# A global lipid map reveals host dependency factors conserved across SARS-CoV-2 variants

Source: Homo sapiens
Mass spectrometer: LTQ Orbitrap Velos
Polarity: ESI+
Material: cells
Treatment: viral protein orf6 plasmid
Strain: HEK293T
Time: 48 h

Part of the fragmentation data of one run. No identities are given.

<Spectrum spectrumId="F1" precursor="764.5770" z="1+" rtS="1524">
<mz>100.0334 102.1279 107.1152 111.1307 151.0095 180.1317 184.0750 268.3008 304.6805 402.1893 425.7523 497.5030 516.7001 534.8000 535.4369 551.5626 623.5206 746.5431</mz>
<rel>0.028 0.297 0.032 0.027 0.038 0.028 0.109 1.000 0.030 0.029 0.032 0.131 0.032 0.032 0.075 0.064 0.031 0.245</rel>
</Spectrum>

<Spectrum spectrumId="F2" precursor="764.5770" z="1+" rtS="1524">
<mz>184.0563 497.5516 498.4737 507.4647 508.4432 535.5109 536.5734 551.6964 623.6544 640.8620 704.2120 704.8649 706.6450 721.7305 745.6877 746.5901 747.6003 748.5825</mz>
<rel>0.047 1.000 0.032 0.137 0.040 0.139 0.048 0.105 0.063 0.037 0.047 0.037 0.051 0.037 0.346 0.586 0.064 0.049</rel>
</Spectrum>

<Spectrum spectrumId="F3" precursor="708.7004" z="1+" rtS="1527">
<mz>218.2008 284.1434 321.2703 322.6517 340.1815 357.6609 437.4678 441.5012 630.6783 632.6723 634.7949 650.6401 652.1666 672.8412 676.0245 676.7294 690.8245 691.7433</mz>
<rel>0.119 0.085 0.123 0.141 0.148 0.109 0.114 0.222 0.113 0.797 0.119 1.000 0.189 0.201 0.192 0.319 0.426 0.099</rel>
</Spectrum>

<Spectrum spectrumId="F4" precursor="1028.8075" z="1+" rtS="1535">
<mz>504.4743 522.5266 675.2249 746.6260 764.6347 771.6862 844.0203 844.8717 845.8500 888.0897 912.6856 946.8229 967.9025 968.8764 969.9128 996.2262 998.8779 1011.1561</mz>
<rel>0.406 0.115 0.066 0.229 1.000 0.050 0.059 0.085 0.271 0.075 0.045 0.108 0.132 0.684 0.347 0.053 0.235 0.147</rel>
</Spectrum>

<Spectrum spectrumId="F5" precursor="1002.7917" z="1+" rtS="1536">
<mz>399.4670 504.4896 605.6978 656.8532 720.7907 738.6647 766.7007 858.9244 911.7092 912.6550 920.9256 934.9387 942.8824 943.8552 969.0718 983.8643 984.9318 985.9618</mz>
<rel>0.115 0.200 0.092 0.095 0.088 0.287 0.212 0.198 0.133 0.139 0.094 0.173 0.217 0.230 0.102 0.986 1.000 0.116</rel>
</Spectrum>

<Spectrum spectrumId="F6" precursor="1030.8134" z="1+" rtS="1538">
<mz>504.4935 505.7245 506.4000 569.4504 748.7381 764.5648 765.6172 766.5479 940.9194 970.0214 970.9985 972.7529 984.5801 986.9921 998.0847 1011.9534 1012.8372 1013.7401</mz>
<rel>0.527 0.398 0.667 0.318 0.396 0.286 0.614 1.000 0.340 0.375 0.607 0.445 0.273 0.387 0.389 0.352 0.530 0.306</rel>
</Spectrum>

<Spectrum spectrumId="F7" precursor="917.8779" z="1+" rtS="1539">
<mz>268.3009 338.3067 367.3332 605.6005 618.5955 917.8793</mz>
<rel>0.044 0.088 1.000 0.424 0.023 0.373</rel>
</Spectrum>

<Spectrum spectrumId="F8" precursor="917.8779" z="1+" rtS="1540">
<mz>580.6564 605.9312 618.6790 899.9716</mz>
<rel>0.020 1.000 0.030 0.161</rel>
</Spectrum>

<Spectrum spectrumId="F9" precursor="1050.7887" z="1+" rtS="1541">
<mz>95.0860 146.9823 467.2543 709.4596 845.7407 867.7229 991.7163 1050.7854</mz>
<rel>0.024 0.911 0.050 0.021 0.356 1.000 0.159 0.054</rel>
</Spectrum>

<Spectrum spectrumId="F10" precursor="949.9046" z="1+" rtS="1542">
<mz>132.0662 268.3013 338.3071 399.3600 605.6012 949.9078</mz>
<rel>0.023 0.082 0.180 1.000 0.720 0.031</rel>
</Spectrum>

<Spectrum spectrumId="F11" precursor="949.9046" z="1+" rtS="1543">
<mz>605.6992 606.3044</mz>
<rel>1.000 0.467</rel>
</Spectrum>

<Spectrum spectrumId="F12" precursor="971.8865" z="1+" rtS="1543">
<mz>634.6661 840.9608 896.1007 940.0200 940.9810 953.9745 955.0363</mz>
<rel>0.034 0.042 0.042 1.000 0.375 0.045 0.021</rel>
</Spectrum>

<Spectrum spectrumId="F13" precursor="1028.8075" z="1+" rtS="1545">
<mz>504.4631 764.6223 792.6908 845.8767 855.0011 912.7811 946.7618 968.2122 968.8680 969.9112 970.7393 982.9453 984.0206 995.9718 996.9727 999.0234 1010.6577 1011.5293</mz>
<rel>0.244 1.000 0.100 0.113 0.098 0.138 0.598 0.183 0.231 0.214 0.113 0.154 0.127 0.577 0.482 0.441 0.403 0.114</rel>
</Spectrum>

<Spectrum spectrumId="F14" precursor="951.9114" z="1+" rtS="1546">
<mz>132.0667 184.0742 268.3022 269.3053 338.3070 339.3106 340.3127 399.3601 400.3633 401.3661 605.6002 606.6043 607.6075 951.9166</mz>
<rel>0.046 0.099 0.068 0.058 0.121 0.170 0.056 0.843 1.000 0.396 0.218 0.705 0.706 0.092</rel>
</Spectrum>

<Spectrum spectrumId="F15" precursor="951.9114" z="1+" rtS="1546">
<mz>268.3069 399.4277 400.4176 401.4151 605.7011 606.7046 607.6840 892.7534 933.8919</mz>
<rel>0.025 0.555 0.655 0.249 0.309 1.000 0.987 0.021 0.037</rel>
</Spectrum>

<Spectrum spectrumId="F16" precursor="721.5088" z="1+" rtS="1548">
<mz>184.0697 268.2642 397.3595 441.4780 463.2444 464.7443 494.4495 557.3374 575.6505 576.7121 581.3826 607.2885 623.7088 661.4655 663.5059 685.8197 702.7342 703.9058</mz>
<rel>0.934 0.148 1.000 0.208 0.216 0.185 0.198 0.145 0.182 0.234 0.192 0.124 0.176 0.365 0.303 0.125 0.723 0.869</rel>
</Spectrum>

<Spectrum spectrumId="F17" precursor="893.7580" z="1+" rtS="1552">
<mz>90.8982 124.0208 146.9823 228.1407 268.3017 268.8648 269.3052 307.0150 341.3539 342.3581 405.7581 556.8154 579.5829 605.5963 606.6046 607.6121 738.0329 745.7411</mz>
<rel>0.175 0.162 0.257 0.161 0.998 0.162 0.220 0.152 1.000 0.661 0.157 0.156 0.247 0.402 0.435 0.317 0.252 0.235</rel>
</Spectrum>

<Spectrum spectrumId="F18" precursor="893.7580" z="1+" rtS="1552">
<mz>268.3179 341.3716 580.6602 605.5907 606.6483 607.6401 609.4250 611.4206 625.6230 626.7213 637.6641 769.7948 808.4481 811.7032 833.7471 834.6602 835.6110 875.9249</mz>
<rel>0.129 0.524 0.100 0.309 1.000 0.199 0.077 0.090 0.562 0.218 0.153 0.082 0.129 0.289 0.192 0.328 0.117 0.216</rel>
</Spectrum>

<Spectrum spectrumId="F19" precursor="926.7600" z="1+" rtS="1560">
<mz>323.2684 615.5431 616.5645 625.6744 626.5600 640.7218 641.6505 643.5891 644.6819 662.5720 674.5776 690.5891 743.7178 844.6263 866.7233 867.7311 868.8632 908.8639</mz>
<rel>0.119 0.126 0.132 0.180 0.152 0.106 0.091 0.632 0.560 0.237 0.134 0.120 0.129 0.073 0.298 1.000 0.236 0.298</rel>
</Spectrum>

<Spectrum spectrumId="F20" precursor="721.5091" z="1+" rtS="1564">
<mz>184.0201 340.4037 364.3574 397.3899 437.2318 454.6804 491.4512 519.4938 520.4829 548.5818 581.2722 595.3635 597.5536 653.3066 661.4521 663.4500 702.6882 703.6628</mz>
<rel>0.866 0.211 0.221 0.288 0.437 0.199 0.364 0.269 0.532 0.267 0.456 0.337 0.250 0.200 0.502 0.494 1.000 0.802</rel>
</Spectrum>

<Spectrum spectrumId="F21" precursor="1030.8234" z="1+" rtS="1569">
<mz>504.4788 748.7308 766.7054 773.7398 847.3324 848.0747 914.7969 948.8674 962.8292 970.1614 970.7634 971.8295 972.8036 984.7128 994.3730 1012.1348 1012.8279 1013.8405</mz>
<rel>0.214 0.189 0.413 0.069 0.250 0.123 0.066 1.000 0.274 0.242 0.406 0.331 0.183 0.059 0.062 0.107 0.172 0.069</rel>
</Spectrum>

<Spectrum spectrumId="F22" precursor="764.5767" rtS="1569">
<mz>465.4462 467.4779 479.5263 491.4377 493.4780 495.4813 497.5765 519.4791 521.4838 547.5051 549.5392 575.5209 603.5649 745.6208 746.6654 747.6772</mz>
<rel>0.688 0.041 0.023 0.049 1.000 0.097 0.042 0.267 0.454 0.403 0.081 0.401 0.142 0.109 0.129 0.228</rel>
</Spectrum>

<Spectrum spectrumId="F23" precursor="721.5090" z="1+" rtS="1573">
<mz>184.0649 185.1111 338.3899 366.4503 397.4337 437.3670 465.3486 580.8493 581.5014 595.4252 623.5464 636.4509 639.4117 660.8692 661.6838 663.3889 702.7835 703.7929</mz>
<rel>0.786 0.301 0.390 0.357 0.791 0.304 0.435 0.265 0.330 0.744 0.448 0.268 0.300 0.419 0.392 0.464 1.000 0.859</rel>
</Spectrum>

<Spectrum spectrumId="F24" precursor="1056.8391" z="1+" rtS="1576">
<mz>504.3119 605.8769 772.6390 774.7490 792.6271 800.6140 804.7041 873.2197 873.9645 968.9682 974.7211 988.8613 995.6183 996.7748 997.7744 998.9512 1038.0553 1038.9913</mz>
<rel>0.190 0.069 0.077 0.101 0.357 0.079 0.200 0.203 0.111 0.073 0.153 0.245 0.121 1.000 0.561 0.306 0.098 0.140</rel>
</Spectrum>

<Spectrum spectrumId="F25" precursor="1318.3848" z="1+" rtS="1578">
<mz>727.7401 1080.9681 1204.1187 1229.2950 1259.3154 1265.2542 1301.1504</mz>
<rel>1.000 0.873 0.333 0.522 0.269 0.093 0.039</rel>
</Spectrum>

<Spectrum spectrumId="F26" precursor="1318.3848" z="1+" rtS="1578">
<mz>351.3218 917.7137 1011.9663 1013.6719 1138.0437 1227.9517 1234.1532 1258.9813 1262.9167 1275.9652 1282.1879 1283.0854 1300.1737</mz>
<rel>0.324 0.128 0.111 0.122 0.258 0.394 0.237 0.165 0.612 0.883 0.591 0.246 1.000</rel>
</Spectrum>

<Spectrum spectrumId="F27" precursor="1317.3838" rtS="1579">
<mz>684.2963 686.2742 796.8288 936.8073 1019.9404 1053.6825 1131.2758 1184.1205 1185.0900 1204.8462 1225.1948 1229.2474 1257.1835 1258.1088 1272.2117 1299.2987 1300.0336 1301.9578</mz>
<rel>0.072 0.115 0.058 0.057 0.044 0.163 0.052 0.092 0.165 0.092 0.054 0.235 0.140 0.111 0.274 1.000 0.085 0.060</rel>
</Spectrum>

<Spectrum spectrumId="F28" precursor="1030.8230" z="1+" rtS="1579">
<mz>504.5478 552.3144 748.7491 766.5723 847.9305 888.8149 914.7158 948.1277 948.8692 962.8031 970.4026 971.9713 1000.9625 1002.2273 1012.6414 1013.3401 1014.3322 1030.8159</mz>
<rel>0.040 0.062 0.034 0.090 0.030 0.024 0.034 0.029 0.108 0.129 0.035 0.046 0.075 0.022 0.042 0.073 0.046 1.000</rel>
</Spectrum>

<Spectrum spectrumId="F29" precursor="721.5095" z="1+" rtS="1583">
<mz>184.1504 340.2195 365.3541 397.3223 437.2903 447.5402 464.4487 595.3427 605.6541 623.6728 639.2575 660.7820 661.5621 663.5529 677.4974 702.6148 703.7318 704.6070</mz>
<rel>1.000 0.170 0.324 0.229 0.516 0.153 0.181 0.378 0.229 0.427 0.253 0.217 0.522 0.190 0.157 0.582 0.823 0.176</rel>
</Spectrum>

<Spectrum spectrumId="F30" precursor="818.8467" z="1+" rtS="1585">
<mz>533.6101 551.5297 552.2335 605.6436 800.8306</mz>
<rel>0.030 1.000 0.776 0.282 0.029</rel>
</Spectrum>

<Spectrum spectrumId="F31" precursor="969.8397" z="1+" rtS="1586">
<mz>137.9979 141.1339 184.0740 190.1638 192.9816 242.7751 259.7870 459.6795 461.2240 489.1502 527.8260 578.3536 595.8358 689.2484 726.8110 731.2723 758.9747 917.9982</mz>
<rel>0.046 0.046 1.000 0.053 0.046 0.049 0.049 0.047 0.079 0.059 0.050 0.071 0.059 0.053 0.053 0.051 0.052 0.054</rel>
</Spectrum>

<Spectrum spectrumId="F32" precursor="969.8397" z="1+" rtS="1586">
<mz>622.5651 623.6707 624.6691 626.6448 648.6174 650.7952 683.9326 685.5892 713.8029 717.3886 827.5446 887.9139 909.7390 910.9842 911.8756 951.0271 952.0438 952.9417</mz>
<rel>0.023 0.024 0.097 0.040 0.054 0.023 0.023 1.000 0.031 0.032 0.028 0.046 0.170 0.055 0.158 0.035 0.073 0.090</rel>
</Spectrum>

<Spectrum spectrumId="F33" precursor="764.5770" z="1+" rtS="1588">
<mz>395.3065 465.5000 467.3868 491.4453 493.4793 495.4696 497.5757 519.4888 521.4916 523.5227 547.5107 549.5521 577.6033 623.7254 705.7760 745.6302 746.6401 747.7292</mz>
<rel>0.091 0.228 0.228 0.270 0.665 0.889 0.451 0.414 0.548 0.542 0.154 0.600 0.251 0.103 0.102 0.667 1.000 0.194</rel>
</Spectrum>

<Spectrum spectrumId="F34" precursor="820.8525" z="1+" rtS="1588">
<mz>268.3328 551.8957 552.7269 553.3580 605.6861 606.6456 607.6238</mz>
<rel>0.215 1.000 0.737 0.544 0.038 0.100 0.026</rel>
</Spectrum>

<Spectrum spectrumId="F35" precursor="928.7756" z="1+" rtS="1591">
<mz>478.4402 496.5248 589.6965 617.6316 627.6037 643.6478 644.6133 645.6658 646.7214 656.6522 671.6271 672.6160 690.7051 745.8840 868.7408 910.0521 910.7686 911.9119</mz>
<rel>0.151 0.117 0.078 0.109 0.118 0.343 0.233 0.241 0.081 0.064 0.080 0.096 0.207 0.122 0.097 0.106 1.000 0.125</rel>
</Spectrum>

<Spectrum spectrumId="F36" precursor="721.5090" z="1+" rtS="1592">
<mz>184.0296 185.1251 340.3833 366.3606 437.1575 551.4036 581.0050 595.0837 597.4355 636.4013 639.2050 653.1924 661.4208 663.4941 685.5259 702.7466 703.7311 704.6375</mz>
<rel>1.000 0.190 0.284 0.350 0.440 0.299 0.262 0.201 0.201 0.177 0.366 0.307 0.258 0.495 0.268 0.609 0.377 0.326</rel>
</Spectrum>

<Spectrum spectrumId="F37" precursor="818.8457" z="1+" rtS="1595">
<mz>268.3369 551.5518 552.1893 605.6869</mz>
<rel>0.394 0.758 1.000 0.179</rel>
</Spectrum>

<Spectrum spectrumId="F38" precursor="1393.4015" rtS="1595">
<mz>741.6202 871.5760 951.0333 952.7609 1069.6826 1076.2356 1149.3671 1231.2657 1243.0095 1262.1324 1311.0077 1328.3722 1333.2325 1358.0703 1374.9348 1375.7242 1376.3689</mz>
<rel>0.244 0.021 0.113 0.110 0.114 0.064 0.096 0.034 0.190 0.325 0.140 0.356 0.151 0.193 1.000 0.423 0.324</rel>
</Spectrum>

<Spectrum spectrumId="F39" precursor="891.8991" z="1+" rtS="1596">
<mz>268.3011 338.3070 341.3540 605.6007 891.9010</mz>
<rel>0.059 0.128 1.000 0.729 0.051</rel>
</Spectrum>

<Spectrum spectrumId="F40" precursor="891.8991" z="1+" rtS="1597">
<mz>268.3349 341.6848 605.6786 606.3320 767.7542</mz>
<rel>0.056 1.000 0.757 0.417 0.041</rel>
</Spectrum>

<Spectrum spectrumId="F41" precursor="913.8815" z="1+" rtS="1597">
<mz>341.4244 576.7480 627.7060 841.0066 896.0485 897.0309</mz>
<rel>0.581 0.043 1.000 0.171 0.163 0.136</rel>
</Spectrum>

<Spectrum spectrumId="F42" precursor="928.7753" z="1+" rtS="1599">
<mz>323.3378 504.3264 617.8224 627.6531 643.5494 644.6130 645.7634 646.7409 664.6874 671.7616 672.6050 676.5751 690.6807 745.8320 869.0662 869.8521 910.7243 911.7000</mz>
<rel>0.135 0.106 0.076 0.196 0.271 0.221 0.087 0.117 0.222 0.085 0.102 0.069 0.158 0.087 0.188 0.203 1.000 0.192</rel>
</Spectrum>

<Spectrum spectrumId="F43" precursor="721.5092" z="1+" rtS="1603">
<mz>184.0902 356.4126 397.3746 410.7004 437.3455 515.3387 574.4056 576.5608 581.5831 597.5740 636.2437 639.0979 661.6437 663.7024 684.7237 702.7189 703.7726 704.6813</mz>
<rel>0.654 0.126 0.180 0.118 0.149 0.165 0.130 0.195 0.182 0.108 0.232 0.162 0.554 0.400 0.105 1.000 0.569 0.114</rel>
</Spectrum>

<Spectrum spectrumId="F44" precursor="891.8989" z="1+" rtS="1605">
<mz>268.3012 338.3073 341.3542 605.6010 606.6038 891.9005</mz>
<rel>0.063 0.131 1.000 0.729 0.021 0.051</rel>
</Spectrum>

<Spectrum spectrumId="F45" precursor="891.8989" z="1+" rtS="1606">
<mz>268.3136 605.5479 606.1621</mz>
<rel>0.074 0.863 1.000</rel>
</Spectrum>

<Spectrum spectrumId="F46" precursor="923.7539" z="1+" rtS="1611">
<mz>341.3948 549.7555 579.6045 595.4965 617.5530 619.5391 627.6068 637.7574 639.5773 641.6277 667.7033 671.5619 740.7984 805.8329 863.7747 864.7994 865.7787 906.6566</mz>
<rel>0.357 0.295 0.484 0.744 0.211 0.222 0.234 0.225 0.422 0.865 0.904 0.745 0.393 0.225 0.611 1.000 0.545 0.371</rel>
</Spectrum>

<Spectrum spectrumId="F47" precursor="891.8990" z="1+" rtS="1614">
<mz>268.3011 338.3071 341.3540 342.3572 605.6007 606.6038 891.9003</mz>
<rel>0.062 0.132 1.000 0.027 0.725 0.034 0.046</rel>
</Spectrum>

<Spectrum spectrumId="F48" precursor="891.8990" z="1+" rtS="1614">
<mz>268.3329 605.6882 606.3099</mz>
<rel>0.058 1.000 0.477</rel>
</Spectrum>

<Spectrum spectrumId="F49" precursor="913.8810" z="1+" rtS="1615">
<mz>576.8287 627.7348 841.0677 842.0377 894.9487 896.0081 897.0116</mz>
<rel>0.111 1.000 0.400 0.117 0.079 0.457 0.445</rel>
</Spectrum>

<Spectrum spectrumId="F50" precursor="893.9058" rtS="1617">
<mz>343.3963 605.7454 606.9282 607.7426</mz>
<rel>0.034 0.233 1.000 0.146</rel>
</Spectrum>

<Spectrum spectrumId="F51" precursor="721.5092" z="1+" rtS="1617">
<mz>184.0942 338.2333 351.3633 364.4373 365.3518 366.2411 382.4363 397.2336 437.2363 575.6198 595.2383 597.6576 660.7893 661.4937 663.2617 702.6517 703.7617 704.8298</mz>
<rel>0.680 0.206 0.194 0.344 0.361 0.324 0.211 0.410 0.374 0.143 0.251 0.272 0.461 0.447 0.386 0.702 1.000 0.162</rel>
</Spectrum>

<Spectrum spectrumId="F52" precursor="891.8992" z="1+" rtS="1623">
<mz>268.3013 338.3073 341.3542 605.6012 891.9011</mz>
<rel>0.062 0.125 1.000 0.735 0.048</rel>
</Spectrum>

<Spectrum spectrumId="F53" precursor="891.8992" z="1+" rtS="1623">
<mz>341.6805 605.7075 606.3155</mz>
<rel>1.000 0.762 0.398</rel>
</Spectrum>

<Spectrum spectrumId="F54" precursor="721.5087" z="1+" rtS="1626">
<mz>184.0273 185.0000 397.3701 518.3882 574.8016 577.6145 580.5030 595.2901 623.7516 639.0644 647.1927 661.1032 662.0433 663.7922 678.8983 702.6719 703.7609 704.5076</mz>
<rel>1.000 0.145 0.322 0.139 0.141 0.207 0.233 0.149 0.133 0.130 0.130 0.274 0.176 0.261 0.139 0.412 0.622 0.304</rel>
</Spectrum>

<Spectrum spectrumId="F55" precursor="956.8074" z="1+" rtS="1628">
<mz>478.4503 496.2872 589.4883 627.7443 657.6472 658.5397 671.5960 672.7104 673.6586 674.6578 700.6921 718.7129 773.8885 897.0253 898.3672 910.8495 937.9216 938.9510</mz>
<rel>0.247 0.129 0.160 0.164 1.000 0.422 0.137 0.214 0.136 0.149 0.302 0.538 0.233 0.128 0.177 0.188 0.324 0.487</rel>
</Spectrum>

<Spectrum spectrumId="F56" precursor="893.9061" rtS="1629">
<mz>268.3194 342.4252 343.3976 605.7599 606.9231 607.7438</mz>
<rel>0.027 0.230 0.038 0.245 1.000 0.158</rel>
</Spectrum>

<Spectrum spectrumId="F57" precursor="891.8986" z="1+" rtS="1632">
<mz>268.3010 338.3069 341.3539 605.6005 891.8992</mz>
<rel>0.061 0.132 1.000 0.742 0.049</rel>
</Spectrum>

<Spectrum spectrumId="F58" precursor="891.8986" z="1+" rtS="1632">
<mz>341.7018 605.7803 606.3843</mz>
<rel>1.000 0.807 0.372</rel>
</Spectrum>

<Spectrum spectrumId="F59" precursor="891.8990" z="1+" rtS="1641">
<mz>268.3015 338.3075 341.3544 605.6014 891.9005</mz>
<rel>0.060 0.128 1.000 0.731 0.047</rel>
</Spectrum>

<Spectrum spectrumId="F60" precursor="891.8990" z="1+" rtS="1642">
<mz>268.2890 605.5524 606.1673</mz>
<rel>0.065 0.833 1.000</rel>
</Spectrum>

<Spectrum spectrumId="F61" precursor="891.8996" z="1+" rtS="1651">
<mz>268.3010 338.3070 341.3539 605.6006 891.8978</mz>
<rel>0.063 0.137 1.000 0.734 0.047</rel>
</Spectrum>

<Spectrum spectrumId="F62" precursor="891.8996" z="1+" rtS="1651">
<mz>341.6735 605.7719 606.3792</mz>
<rel>1.000 0.812 0.353</rel>
</Spectrum>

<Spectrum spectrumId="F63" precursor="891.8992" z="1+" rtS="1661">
<mz>268.3011 338.3070 341.3539 605.6006 891.9000</mz>
<rel>0.058 0.131 1.000 0.738 0.043</rel>
</Spectrum>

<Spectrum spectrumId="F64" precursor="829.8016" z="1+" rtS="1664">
<mz>95.0859 97.1017 109.1016 111.1175 121.1017 123.1173 135.1173 225.2222 254.2869 272.2977 299.2592 523.4741 570.5496</mz>
<rel>0.071 0.022 0.050 0.020 0.022 0.031 0.027 0.124 0.031 0.095 0.028 0.412 1.000</rel>
</Spectrum>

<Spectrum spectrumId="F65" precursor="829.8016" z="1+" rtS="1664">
<mz>523.8159 569.9542 570.7753 571.3815 812.8830</mz>
<rel>0.986 0.175 1.000 0.430 0.060</rel>
</Spectrum>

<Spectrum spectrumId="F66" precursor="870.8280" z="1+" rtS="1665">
<mz>322.3627 338.4194 529.6050 551.5511 562.6426 569.4330 576.6025 581.6306 601.4883 603.5707 614.6225 685.6655 790.1239 796.8772 809.1036 841.2964 852.7654 854.4344</mz>
<rel>0.474 0.371 0.230 0.274 0.289 0.622 0.247 0.228 0.328 0.584 0.335 0.378 0.228 0.296 0.342 0.441 1.000 0.227</rel>
</Spectrum>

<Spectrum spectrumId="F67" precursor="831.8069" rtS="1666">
<mz>95.0859 97.1008 109.1018 121.1010 225.2220 226.2252 272.2973 273.3008 501.4646 523.4734 524.4775 525.4807 570.5500 571.5530 572.5561 575.4983 603.5323</mz>
<rel>0.048 0.021 0.033 0.023 0.073 0.055 0.052 0.045 0.020 0.111 0.372 0.336 0.249 0.849 1.000 0.031 0.020</rel>
</Spectrum>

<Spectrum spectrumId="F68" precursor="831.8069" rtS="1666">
<mz>523.5267 524.5368 525.5473 569.7252 570.6616 571.6304 572.6141 575.5583 603.7202 813.7685 814.9122</mz>
<rel>0.118 0.246 0.193 0.020 0.326 1.000 0.822 0.051 0.036 0.060 0.068</rel>
</Spectrum>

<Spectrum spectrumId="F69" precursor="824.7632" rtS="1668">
<mz>521.4914 522.6354 523.5598 524.5551 525.5320 549.5359 550.5688 551.5568 552.5694 553.5298 577.5834 578.5870 579.5808 806.9073 807.8094</mz>
<rel>0.026 0.058 0.295 0.765 0.542 0.351 1.000 0.950 0.257 0.228 0.251 0.686 0.614 0.093 0.200</rel>
</Spectrum>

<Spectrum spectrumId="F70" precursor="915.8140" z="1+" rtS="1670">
<mz>124.1628 129.9373 184.0741 199.0663 207.1280 221.7504 236.9609 255.7954 324.6547 341.3534 342.3592 362.3055 403.8286 426.4955 474.9781 552.7148 629.5982 861.5215</mz>
<rel>0.091 0.093 0.219 0.102 0.089 0.117 0.091 0.105 0.095 1.000 0.123 0.184 0.094 0.100 0.095 0.108 0.754 0.112</rel>
</Spectrum>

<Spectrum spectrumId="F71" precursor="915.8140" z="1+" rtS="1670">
<mz>557.9307 565.7537 587.7034 593.6689 628.6737 629.7357 633.7006 645.6772 659.7009 687.6570 841.9585 855.9362 897.0444 898.2991 899.0521</mz>
<rel>0.035 0.041 0.078 0.037 0.042 1.000 0.137 0.076 0.172 0.033 0.038 0.112 0.124 0.069 0.097</rel>
</Spectrum>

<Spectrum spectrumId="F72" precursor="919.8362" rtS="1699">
<mz>589.6590 605.6165 609.7197 613.6025 615.6549 619.6278 621.5655 627.6760 633.6913 635.5545 637.6336 638.2401 639.6599 649.6658 651.6664 663.6396 677.6581 795.8477</mz>
<rel>0.084 0.201 0.067 0.325 0.148 0.072 0.111 0.280 1.000 0.755 0.533 0.070 0.088 0.427 0.095 0.150 0.077 0.091</rel>
</Spectrum>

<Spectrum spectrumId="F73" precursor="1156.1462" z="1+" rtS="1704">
<mz>268.3011 269.3045 338.3069 339.3102 605.6010 606.6039 607.6072</mz>
<rel>0.114 0.036 0.291 0.111 0.943 1.000 0.046</rel>
</Spectrum>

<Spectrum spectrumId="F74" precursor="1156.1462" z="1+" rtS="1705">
<mz>338.3752 587.7278 605.6554 606.3210 1138.1790</mz>
<rel>0.180 0.029 1.000 0.667 0.125</rel>
</Spectrum>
